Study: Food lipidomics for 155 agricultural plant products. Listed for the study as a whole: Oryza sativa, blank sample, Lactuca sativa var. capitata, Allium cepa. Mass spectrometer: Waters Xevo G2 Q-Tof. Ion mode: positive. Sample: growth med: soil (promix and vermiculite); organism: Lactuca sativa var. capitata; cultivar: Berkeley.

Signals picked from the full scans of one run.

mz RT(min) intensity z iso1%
747.604 7.32 1.0e3 - -
552.439 7.32 5.9e2 - -
1003.850 7.32 5.8e2 - -
566.556 7.32 4.9e2 - -
167.033 7.32 4.7e2 - -
392.290 7.32 3.5e2 - -
183.149 7.32 3.0e2 - -
872.700 7.32 7.8e2 - -
898.545 7.32 4.6e2 - -
188.958 7.33 6.2e2 - -
551.419 7.33 4.7e2 - -
871.687 7.33 4.3e2 - -
1038.890 7.33 1.2e3 - -
907.743 7.33 6.9e2 - -
892.547 7.33 5.5e2 - -
922.050 7.33 4.5e2 - -
621.597 7.33 3.9e2 - -
757.886 7.33 3.8e2 - -
689.671 7.33 3.7e2 - -
170.137 7.33 3.7e2 - -
690.508 7.34 1.1e3 - -
712.490 7.34 1.0e3 - -
171.148 7.34 5.4e2 - -
1080.933 7.34 4.2e2 - -
1079.915 7.34 3.3e2 - -
928.804 7.35 4.5e2 - -
907.521 7.35 4.2e2 - -
550.558 7.35 4.1e2 - -
783.579 7.35 3.8e2 - -
1040.920 7.35 3.5e2 - -
170.126 7.36 9.0e2 - -
409.376 7.36 6.4e2 - -
688.655 7.36 4.1e2 - -
758.390 7.36 3.8e2 - -
782.562 7.36 5.9e2 - -
1132.889 7.36 3.3e2 - -
635.632 7.36 3.2e2 - -
609.607 7.37 7.2e2 - -
782.587 7.37 6.1e2 - -
599.510 7.37 3.9e2 - -
